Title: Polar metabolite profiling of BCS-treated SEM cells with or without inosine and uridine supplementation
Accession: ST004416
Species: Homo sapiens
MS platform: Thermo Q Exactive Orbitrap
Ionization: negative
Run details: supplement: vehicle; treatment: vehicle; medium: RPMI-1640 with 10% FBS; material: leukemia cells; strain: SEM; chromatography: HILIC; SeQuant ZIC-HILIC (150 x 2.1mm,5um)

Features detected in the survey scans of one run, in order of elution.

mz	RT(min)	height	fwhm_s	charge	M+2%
350.041	11.45	1.3e5	14	-	-
216.982	11.45	1.0e5	25	-	-
602.911	11.45	9.4e4	20	-	-
565.050	11.45	7.9e4	14	-	-
136.005	11.45	6.3e4	18	-	-
323.029	11.45	5.9e4	11	-	-
171.989	11.45	5.6e4	12	-	-
393.068	11.45	4.6e4	8	-	-
162.021	11.45	4.6e4	17	-	-
216.015	11.47	1.0e6	19	-	-
124.018	11.47	6.1e5	15	1	-
294.993	11.47	5.3e5	19	-	-
244.046	11.47	2.7e5	15	-	-
372.971	11.47	2.3e5	18	-	-
78.959	11.47	2.0e5	21	-	-
233.031	11.47	1.5e5	69	-	-
351.057	11.47	1.3e5	27	-	-
374.041	11.47	9.2e4	24	-	-
364.029	11.47	7.9e4	11	-	-
549.054	11.47	7.2e4	19	-	-
453.071	11.47	6.0e4	13	-	-
263.976	11.47	5.5e4	12	-	-
533.059	11.47	5.3e4	8	-	-
416.028	11.47	5.1e4	12	-	-
449.074	11.49	2.2e5	19	-	-
290.967	11.49	1.9e5	15	-	-
191.028	11.49	1.2e5	20	-	-
503.049	11.49	6.4e4	11	-	-
213.002	11.49	5.5e4	9	-	-
123.010	11.51	3.1e5	21	-	-
331.031	11.51	1.2e5	24	-	-
461.074	11.51	6.6e4	25	-	-
309.992	11.51	6.5e4	8	-	-
190.950	11.51	6.4e4	11	-	-
116.008	11.51	5.9e4	15	-	-
476.072	11.51	5.0e4	7	-	-
151.982	11.51	4.8e4	6	-	-
333.046	11.53	1.0e6	28	-	-
505.064	11.53	2.5e5	22	1	-
390.982	11.53	1.3e5	57	-	-
153.032	11.53	9.1e4	45	-	-
388.966	11.53	7.0e4	12	-	-
567.065	11.53	6.5e4	27	-	-
219.176	11.53	6.4e4	15	-	-
320.034	11.53	6.4e4	12	-	-
625.108	11.53	5.5e4	6	-	-
374.988	11.53	5.5e4	6	-	-
440.073	11.53	5.2e4	12	-	-
310.988	11.55	1.7e5	13	-	-
141.021	11.55	1.2e5	25	-	-
504.067	11.55	6.1e4	15	-	-
229.959	11.55	4.6e4	11	-	-
259.009	11.55	4.1e4	9	-	-
295.885	11.57	2.6e5	35	-	-
189.005	11.57	1.0e5	19	-	-
378.049	11.57	9.9e4	11	-	-
277.020	11.57	9.8e4	18	-	-
273.025	11.57	8.6e4	35	-	-
229.036	11.57	7.8e4	31	-	-
193.009	11.57	7.0e4	12	-	-
137.037	11.57	7.0e4	20	-	-
585.076	11.57	6.0e4	28	-	-
448.078	11.57	5.6e4	9	-	-
372.026	11.57	5.3e4	8	-	-
215.020	11.57	4.8e4	14	-	-
128.037	11.59	1.1e6	41	-	-
277.056	11.59	4.1e5	18	-	-
604.070	11.59	2.1e5	12	-	-
335.062	11.59	1.8e5	68	-	-
537.054	11.59	1.5e5	22	-	-
481.064	11.59	7.3e4	31	-	-
415.956	11.59	5.2e4	13	-	-
362.053	11.59	5.2e4	19	-	-
322.050	11.59	4.9e4	12	-	-
365.073	11.59	4.2e4	8	-	-
145.016	11.60	1.4e6	9	-	-
422.026	11.60	5.7e5	6	-	-
338.989	11.60	4.3e5	44	-	-
154.949	11.60	1.8e5	18	-	-
232.925	11.60	1.6e5	6	-	-
347.043	11.60	1.2e5	31	-	-
208.987	11.60	6.5e4	28	-	-
294.179	11.60	6.1e4	30	-	-
299.880	11.60	5.2e4	19	-	-
461.093	11.60	5.2e4	20	-	-
340.203	11.60	4.9e4	20	-	-
86.033	11.60	4.9e4	12	-	-
124.000	11.62	9.2e5	5	-	-
367.069	11.62	9.5e4	11	-	-
165.038	11.62	3.8e4	8	-	-
201.041	11.64	3.9e5	15	1	-
321.046	11.64	3.1e5	20	-	-
307.031	11.64	1.4e5	21	-	-
219.052	11.64	1.2e5	22	-	-
145.052	11.64	8.6e4	39	-	-
164.029	11.64	8.0e4	20	-	-
239.020	11.64	6.9e4	7	-	-
284.268	11.64	6.9e4	15	-	-
421.062	11.66	6.9e5	18	1	-
205.036	11.66	1.0e5	14	-	-
153.021	11.66	1.0e5	18	-	-
456.992	11.66	9.5e4	19	-	-
431.047	11.66	7.8e4	9	-	-
560.101	11.66	6.8e4	7	-	-
236.998	11.66	5.8e4	19	-	-
344.977	11.68	1.2e6	14	1	-
453.088	11.68	3.8e5	72	-	-
106.997	11.70	1.0e6	7	-	-
175.019	11.70	1.8e5	25	-	-
297.083	11.70	1.4e5	15	-	-
447.023	11.70	1.0e5	11	-	-
227.022	11.70	7.2e4	46	-	-
174.966	11.70	6.8e4	7	-	-
247.010	11.72	1.2e6	15	-	-
108.004	11.72	5.8e5	6	-	-
319.048	11.72	2.9e5	21	-	-
305.052	11.72	2.1e5	24	-	-
286.919	11.72	1.7e5	50	-	-
469.083	11.72	1.3e5	14	-	-
463.017	11.72	1.0e5	9	-	-
359.062	11.72	7.7e4	8	-	-
481.977	11.74	1.6e6	22	-	-
337.041	11.74	1.4e6	14	1	-
485.021	11.74	3.9e5	14	-	-
359.026	11.74	3.8e5	19	-	-
337.058	11.74	3.1e5	14	-	-
484.025	11.74	2.1e5	12	-	-
78.959	11.74	1.4e5	19	-	-
454.092	11.74	9.5e4	31	-	-
287.041	11.74	6.5e4	40	-	-
263.041	11.76	2.8e5	32	-	-
138.987	11.78	1.8e6	5	-	-
422.026	11.78	1.4e6	5	-	-
492.932	11.78	1.3e6	5	-	-
229.987	11.78	8.4e5	6	-	-
350.975	11.78	5.9e5	5	-	-
260.993	11.78	4.6e5	6	-	-
364.991	11.78	4.1e5	8	-	-
559.097	11.78	3.5e5	20	-	-
378.037	11.78	3.2e5	8	-	-
146.047	11.78	2.8e5	6	-	-
297.883	11.78	2.3e5	30	-	-
151.982	11.78	1.7e5	24	-	-
274.057	11.78	1.4e5	13	-	-
235.027	11.78	1.4e5	14	-	-
558.100	11.78	1.4e5	11	-	-
174.964	11.78	1.3e5	19	-	-
410.959	11.78	1.3e5	6	-	-
205.160	11.78	1.3e5	31	-	-
380.038	11.78	1.3e5	8	-	-
494.927	11.78	1.2e5	4	-	-
95.264	11.78	6.3e4	8	-	-
197.911	11.80	5.9e5	15	-	-
513.016	11.80	9.1e4	9	-	-
479.067	11.80	8.3e4	11	-	-
261.025	11.82	1.0e5	30	-	-
129.057	11.82	6.6e4	15	-	-
198.063	11.84	1.2e6	6	-	-
153.991	11.84	5.7e5	14	-	-
197.969	11.84	5.5e5	9	-	-
304.079	11.84	4.2e5	11	-	-
189.022	11.84	3.0e5	20	-	-
482.979	11.84	1.8e5	27	-	-
402.011	11.84	1.6e5	13	-	-
182.994	11.84	1.3e5	25	-	-
110.992	11.86	1.5e6	8	1	-
83.014	11.86	4.5e5	25	-	-
198.017	11.86	3.2e5	14	-	-
197.974	11.88	9.7e5	16	-	-
99.009	11.88	8.4e5	31	-	-
219.969	11.88	6.5e5	20	-	-
154.998	11.88	5.6e5	8	-	-
198.008	11.88	4.0e5	20	-	-
345.027	11.88	4.0e5	11	-	-
154.967	11.88	2.0e5	11	-	-
96.004	11.88	1.9e5	12	-	-
562.032	11.88	1.1e5	14	-	-
96.009	11.88	9.0e4	7	-	-
123.993	11.88	8.4e4	12	-	-
124.999	11.88	7.8e4	6	-	-
198.060	11.90	1.4e6	15	-	-
85.029	11.90	1.3e6	18	-	-
168.985	11.90	8.6e5	19	-	-
107.992	11.90	4.7e5	21	-	-
98.490	11.90	3.3e5	14	-	-
154.995	11.90	3.0e5	16	-	-
291.036	11.90	2.8e5	46	-	-
73.029	11.90	2.1e5	12	-	-
164.019	11.90	1.3e5	7	-	-
252.469	11.90	1.2e5	12	-	-
136.995	11.92	9.4e5	19	-	-
251.470	11.92	5.3e5	21	2	-
503.945	11.92	3.3e5	21	-	-
373.022	11.92	3.2e5	15	-	-
139.995	11.92	3.1e5	22	-	-
154.986	11.92	3.0e5	19	-	-
153.987	11.92	2.4e5	17	-	-
126.987	11.92	1.8e5	15	-	-
441.069	11.92	1.6e5	12	-	-
462.060	11.92	1.6e5	17	-	-
